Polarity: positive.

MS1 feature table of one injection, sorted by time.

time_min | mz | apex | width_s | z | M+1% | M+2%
8.87 | 258.894 | 1.8e1 | 9 | - | - | -
8.87 | 102.135 | 6.1e0 | 4 | - | - | -
8.87 | 100.965 | 4.1e0 | 5 | - | - | -
8.89 | 113.019 | 8.3e0 | 8 | - | - | -
8.89 | 125.976 | 4.1e0 | 3 | - | - | -
8.89 | 109.025 | 3.0e0 | 7 | - | - | -
8.90 | 213.897 | 5.1e0 | 3 | - | - | -
8.90 | 102.091 | 5.1e0 | 3 | - | - | -
8.91 | 153.983 | 1.1e1 | 4 | - | - | -
8.91 | 125.966 | 3.0e0 | 3 | - | - | -
8.95 | 178.997 | 3.0e0 | 4 | - | - | -
8.96 | 139.986 | 1.7e1 | 5 | - | - | -
8.96 | 140.994 | 8.7e0 | 6 | - | - | -
8.97 | 143.966 | 1.5e1 | 7 | - | - | -
8.98 | 100.511 | 2.4e1 | 44 | - | - | -
8.98 | 127.961 | 3.0e0 | 2 | - | - | -
8.99 | 130.013 | 8.1e0 | 8 | - | - | -
8.99 | 149.035 | 4.1e0 | 5 | - | - | -
8.99 | 178.997 | 3.0e0 | 4 | - | - | -
9.01 | 474.252 | 3.3e1 | 4 | - | - | -
9.01 | 466.238 | 2.9e1 | 4 | - | - | -
9.01 | 169.978 | 1.5e1 | 8 | - | - | -
9.01 | 112.520 | 7.1e0 | 4 | - | - | -
9.01 | 100.088 | 5.1e0 | 4 | - | - | -
9.01 | 486.096 | 1.9e1 | 3 | - | - | -
9.01 | 117.956 | 1.2e1 | 5 | - | - | -
9.01 | 172.001 | 1.0e1 | 3 | - | - | -
9.01 | 165.993 | 7.1e0 | 5 | - | - | -
9.01 | 101.014 | 4.1e0 | 6 | - | - | -
9.02 | 488.269 | 1.2e1 | 4 | - | - | -
9.02 | 147.069 | 9.1e0 | 6 | - | - | -
9.02 | 153.988 | 8.1e0 | 6 | - | - | -
9.02 | 100.016 | 5.1e0 | 5 | - | - | -
9.02 | 204.981 | 3.0e0 | 3 | - | - | -
9.03 | 111.521 | 1.4e1 | 6 | - | - | -
9.03 | 425.145 | 1.3e1 | 8 | - | - | -
9.04 | 106.072 | 9.7e0 | 4 | - | - | -
9.05 | 111.989 | 1.6e1 | 4 | - | - | -
9.05 | 149.956 | 5.1e0 | 5 | - | - | -
9.06 | 171.998 | 1.2e1 | 2 | - | - | -
9.06 | 102.019 | 5.1e0 | 5 | - | - | -
9.07 | 114.970 | 7.1e0 | 3 | - | - | -
9.07 | 101.073 | 6.1e0 | 7 | - | - | -
9.07 | 419.237 | 2.0e1 | 4 | - | - | -
9.09 | 267.130 | 2.5e1 | 4 | - | - | -
9.09 | 117.960 | 7.1e0 | 7 | - | - | -
9.09 | 110.520 | 7.1e0 | 5 | - | - | -
9.10 | 487.104 | 1.2e1 | 9 | - | - | -
9.10 | 203.008 | 3.0e0 | 3 | - | - | -
9.11 | 223.994 | 4.1e0 | 6 | - | - | -
9.12 | 404.211 | 2.3e1 | 5 | - | - | -
9.12 | 141.002 | 1.2e1 | 4 | - | - | -
9.12 | 268.130 | 5.1e0 | 5 | - | - | -
9.12 | 253.920 | 3.0e0 | 3 | - | - | -
9.12 | 143.961 | 1.6e1 | 6 | - | - | -
9.12 | 112.959 | 1.5e1 | 7 | - | - | -
9.12 | 138.982 | 8.1e0 | 5 | - | - | -
9.12 | 110.522 | 4.1e0 | 8 | - | - | -
9.13 | 139.993 | 2.1e1 | 11 | - | - | -
9.13 | 124.957 | 4.1e0 | 5 | - | - | -
9.13 | 476.245 | 3.0e0 | 5 | - | - | -
9.13 | 100.966 | 2.1e0 | 4 | - | - | -
9.13 | 109.016 | 2.0e0 | 3 | - | - | -
9.13 | 465.722 | 2.0e0 | 3 | - | - | -
9.14 | 187.958 | 6.1e0 | 4 | - | - | -
9.14 | 102.031 | 5.1e0 | 7 | - | - | -
9.14 | 129.049 | 3.0e0 | 6 | - | - | -
9.15 | 113.015 | 1.0e1 | 2 | - | - | -
9.15 | 149.959 | 7.3e0 | 4 | - | - | -
9.17 | 112.078 | 3.0e0 | 3 | - | - | -
9.18 | 433.245 | 2.5e1 | 7 | - | - | -
9.18 | 115.968 | 2.0e1 | 25 | - | - | -
9.18 | 389.194 | 1.4e1 | 3 | - | - | -
9.19 | 489.111 | 5.1e0 | 7 | - | - | -
9.19 | 114.019 | 3.0e0 | 6 | - | - | -
9.20 | 111.986 | 1.9e1 | 3 | - | - | -
9.20 | 171.990 | 1.1e1 | 4 | - | - | -
9.21 | 112.520 | 1.1e1 | 7 | - | - | -
9.21 | 475.260 | 9.1e0 | 5 | - | - | -
9.21 | 101.503 | 7.1e0 | 4 | - | - | -
9.21 | 139.023 | 4.1e0 | 7 | - | - | -
9.22 | 130.013 | 1.3e1 | 9 | - | - | -
9.22 | 110.522 | 4.1e0 | 8 | - | - | -
9.23 | 303.893 | 7.1e0 | 5 | - | - | -
9.23 | 109.522 | 3.0e0 | 6 | - | - | -
9.23 | 199.995 | 9.1e0 | 2 | - | - | -
9.24 | 159.969 | 1.7e1 | 5 | - | - | -
9.24 | 487.122 | 6.1e0 | 7 | - | - | -
9.24 | 106.075 | 6.1e0 | 5 | - | - | -
9.25 | 404.230 | 1.5e1 | 4 | - | - | -
9.26 | 184.986 | 2.0e1 | 5 | - | - | -
9.26 | 111.523 | 1.6e1 | 8 | - | - | -
9.26 | 236.941 | 7.1e0 | 4 | - | - | -
9.26 | 126.956 | 5.1e0 | 7 | - | - | -
9.28 | 267.128 | 1.5e1 | 4 | - | - | -
9.28 | 268.135 | 3.0e0 | 6 | - | - | -
9.29 | 158.008 | 1.5e1 | 4 | - | - | -
9.29 | 140.987 | 8.6e0 | 6 | - | - | -
9.29 | 277.217 | 2.0e0 | 6 | - | - | -
9.31 | 154.998 | 1.7e1 | 5 | - | - | -
